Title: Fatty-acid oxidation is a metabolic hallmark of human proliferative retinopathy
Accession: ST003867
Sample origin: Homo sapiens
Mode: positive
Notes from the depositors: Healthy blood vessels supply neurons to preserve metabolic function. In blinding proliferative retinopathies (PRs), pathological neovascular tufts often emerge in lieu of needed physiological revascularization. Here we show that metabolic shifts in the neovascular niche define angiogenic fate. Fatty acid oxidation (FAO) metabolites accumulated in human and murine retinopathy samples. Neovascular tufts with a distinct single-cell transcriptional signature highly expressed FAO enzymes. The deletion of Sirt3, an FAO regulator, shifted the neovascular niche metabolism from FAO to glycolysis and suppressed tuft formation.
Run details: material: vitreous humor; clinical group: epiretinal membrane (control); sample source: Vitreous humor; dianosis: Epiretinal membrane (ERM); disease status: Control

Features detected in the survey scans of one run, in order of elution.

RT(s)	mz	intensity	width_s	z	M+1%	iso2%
467	317.936	1.1e5	5	-	-	-
467	331.952	8.2e4	5	-	-	-
468	410.848	8.0e4	7	-	-	-
469	150.077	2.8e5	4	-	-	-
469	304.102	2.7e5	4	1	12	-
469	188.068	1.5e5	5	-	-	-
469	150.112	5.7e5	5	1	6	-
469	115.087	1.1e5	5	-	-	-
470	104.107	1.9e5	5	-	-	-
470	172.094	1.8e5	4	-	-	-
470	164.128	1.6e5	5	-	-	-
471	123.055	6.2e5	4	1	5	-
471	255.097	5.0e5	4	1	8	-
471	174.938	9.6e4	17	-	-	-
471	534.296	3.1e5	4	1	29	-
471	496.340	2.1e5	4	1	26	-
471	86.060	1.7e5	5	-	-	-
472	90.055	1.6e6	3	1	3	-
472	317.915	1.6e5	5	-	-	-
472	154.097	1.3e5	4	-	-	-
472	233.954	9.4e4	4	-	-	-
472	149.993	1.2e6	4	1	3	7
472	120.102	1.1e6	2	-	-	-
472	285.968	5.0e5	5	1	5	6
472	344.984	4.4e5	3	1	6	15
472	301.942	3.9e5	5	1	5	11
472	276.996	1.3e5	3	-	-	-
472	360.958	1.1e5	3	-	-	-
473	134.019	1.0e6	4	1	3	-
473	329.010	6.7e5	4	1	8	7
473	313.036	3.7e5	3	1	8	-
473	261.022	1.5e5	3	-	-	-
473	372.052	1.2e5	3	-	-	-
473	245.049	1.0e5	3	-	-	-
473	214.084	1.0e5	20	-	-	-
473	356.078	9.3e4	3	-	-	-
474	269.994	3.1e5	5	-	-	-
474	245.053	3.9e5	5	1	9	8
475	141.000	7.3e5	40	-	-	-
475	217.107	5.8e5	21	-	-	-
475	102.091	1.3e5	40	-	-	-
475	145.134	1.1e5	4	-	-	-
476	84.911	6.1e5	5	-	-	-
476	86.909	2.3e5	5	-	-	-
476	166.123	1.1e5	4	-	-	-
477	100.076	5.8e5	40	-	-	-
477	146.980	4.4e5	21	-	-	-
477	241.204	9.3e4	4	2	39	-
478	242.925	4.7e5	14	-	-	-
478	144.982	9.4e5	27	-	-	-
478	132.065	1.0e5	5	-	-	-
478	164.920	1.0e5	13	-	-	-
479	157.084	1.1e5	16	-	-	-
479	184.985	9.8e4	9	-	-	-
479	226.951	6.5e5	9	-	-	-
479	158.964	2.3e5	9	-	-	-
479	304.894	1.0e5	8	-	-	-
480	120.003	7.9e4	5	-	-	-
480	90.091	9.4e5	4	1	4	-
480	116.107	4.3e5	4	1	8	-
480	90.977	2.5e5	15	-	-	-
481	244.154	9.6e5	4	1	10	-
481	130.050	5.1e5	2	-	-	-
482	146.081	7.7e5	4	-	-	-
482	208.973	2.2e5	3	-	-	-
482	191.040	1.5e6	2	-	-	-
482	169.058	7.0e5	2	-	-	-
482	177.025	4.2e5	4	-	-	-
482	192.999	3.7e5	3	-	-	-
482	153.100	1.4e5	3	-	-	-
482	342.989	1.0e5	3	-	-	-
483	222.988	1.2e6	7	1	4	12
483	427.079	5.4e5	2	-	-	-
483	443.053	2.5e5	2	-	-	-
483	87.055	1.9e5	9	-	-	-
483	595.130	1.9e5	2	-	-	-
483	327.015	1.9e5	3	-	-	-
483	413.063	1.1e5	2	-	-	-
483	168.063	8.2e4	3	-	-	-
483	259.028	8.0e4	3	-	-	-
483	131.118	1.5e6	4	1	6	-
483	114.091	1.3e6	13	1	7	-
483	133.061	9.6e5	7	1	4	-
483	513.127	7.3e5	3	1	13	-
483	529.101	3.1e5	3	-	-	-
483	345.076	2.9e5	3	-	-	-
483	681.178	2.9e5	3	1	18	-
483	361.049	1.8e5	3	-	-	-
484	711.167	7.2e5	7	-	-	-
484	559.090	3.5e5	7	1	20	-
484	696.197	3.2e5	8	-	-	-
484	697.151	1.6e5	3	-	-	-
484	110.020	1.4e5	38	-	-	-
484	97.969	1.0e5	13	-	-	-
484	691.133	8.9e4	3	-	-	-
485	375.065	1.5e6	8	1	11	-
485	391.039	3.0e5	8	-	-	-
485	727.141	1.6e5	6	-	-	-
485	619.155	1.4e5	6	-	-	-
485	214.084	9.3e4	13	-	-	-
485	700.171	8.8e4	6	-	-	-
485	80.049	8.6e4	59	-	-	-
485	722.125	8.9e4	5	-	-	-
486	155.043	3.0e5	6	-	-	-
486	124.037	2.6e5	5	-	-	-
486	186.029	1.8e5	5	-	-	-
486	195.102	1.2e5	26	-	-	-
486	89.071	1.1e5	40	-	-	-
486	200.995	7.9e4	2	-	-	-
486	479.050	7.8e4	7	-	-	-
486	242.022	7.4e5	6	1	9	-
486	168.006	6.5e5	4	-	-	-
486	347.065	5.4e5	5	-	-	-
486	532.120	2.2e5	7	2	33	-
486	231.145	1.7e5	3	-	-	-
486	169.308	1.3e5	3	-	-	-
486	448.094	1.1e5	6	-	-	-
486	146.875	1.1e5	4	-	-	-
486	698.132	1.0e5	4	-	-	-
486	182.129	1.0e5	5	-	-	-
486	700.672	9.6e4	3	-	-	-
486	784.196	9.1e4	4	-	-	-
486	315.127	9.1e4	3	-	-	-
487	705.149	1.3e6	6	1	27	-
487	369.047	8.1e5	5	-	-	-
487	171.076	8.0e5	5	1	9	-
487	193.058	3.7e5	5	-	-	-
487	102.055	2.8e5	4	-	-	-
487	553.072	2.4e5	6	1	16	-
487	106.086	2.3e5	5	-	-	-
487	712.171	2.0e5	7	-	-	-
487	185.028	1.8e5	5	-	-	-
487	147.279	1.8e5	5	-	-	-
487	331.092	1.4e5	3	-	-	-
487	453.072	1.2e5	3	-	-	-
487	385.021	9.6e4	5	-	-	-
487	527.644	9.1e4	7	-	-	-
487	540.107	8.9e4	4	-	-	-
487	535.102	8.7e4	4	-	-	-
487	226.050	8.5e4	7	-	-	-
487	695.193	1.4e6	8	-	-	-
487	537.098	9.0e5	6	1	16	5
487	360.094	4.0e5	8	-	-	-
487	337.109	3.1e5	6	-	-	-
487	185.037	1.4e5	4	-	-	-
487	703.153	1.4e5	4	-	-	-
487	682.158	1.2e5	4	-	-	-
487	203.114	1.1e5	4	-	-	-
487	377.063	1.0e5	7	-	-	-
487	616.145	9.3e4	5	-	-	-
487	216.096	8.9e4	10	-	-	-
487	304.175	8.3e4	3	-	-	-
487	219.006	8.0e4	4	-	-	-
487	310.999	7.9e4	9	-	-	-
488	721.123	4.4e5	6	-	-	-
488	166.086	3.5e5	18	-	-	-
488	129.066	2.1e5	5	1	18	-
488	184.985	1.7e5	9	-	-	-
488	545.114	1.3e5	5	-	-	-
488	703.180	1.3e5	6	-	-	-
488	535.129	1.2e5	8	-	-	-
488	353.074	1.1e5	4	-	-	-
488	192.037	8.2e4	3	-	-	-
488	528.146	7.9e5	8	-	-	-
488	268.983	2.3e5	10	-	-	-
488	139.963	1.3e5	35	-	-	-
488	128.071	1.3e5	4	-	-	-
488	524.134	1.3e5	5	-	-	-
488	697.198	1.0e5	4	-	-	-
488	521.125	1.0e5	6	-	-	-
488	218.125	9.5e4	3	-	-	-
489	116.071	5.0e5	2	-	-	-
489	689.176	1.6e5	6	-	-	-
489	779.219	9.4e4	5	2	88	-
490	611.168	1.5e5	3	-	-	-
490	529.148	1.3e5	8	-	-	-
490	681.177	1.1e5	4	-	-	-
490	595.130	1.0e5	4	1	25	-
491	217.107	5.3e5	4	-	-	-
491	427.079	2.9e5	3	-	-	-
491	173.081	1.0e5	36	-	-	-
491	443.053	9.5e4	4	-	-	-
491	70.065	1.3e6	4	1	4	-
491	496.137	2.3e5	3	1	16	-
491	327.015	1.8e5	6	-	-	-
491	250.178	1.2e5	13	-	-	-
491	214.084	8.8e4	5	-	-	-
491	254.136	8.0e4	4	-	-	-
492	328.086	1.3e5	3	-	-	-
492	98.512	1.1e5	14	-	-	-
492	160.034	3.7e5	4	-	-	-
492	138.995	3.3e5	38	-	-	-
492	154.990	1.3e5	38	-	-	-
493	151.144	1.3e5	4	-	-	-
494	70.065	1.3e6	4	-	-	-
495	242.926	1.2e5	10	-	-	-
496	217.107	5.5e5	5	-	-	-
496	184.986	4.7e5	6	-	-	-
497	159.969	2.3e5	37	-	-	-
497	217.129	1.7e5	5	-	-	-
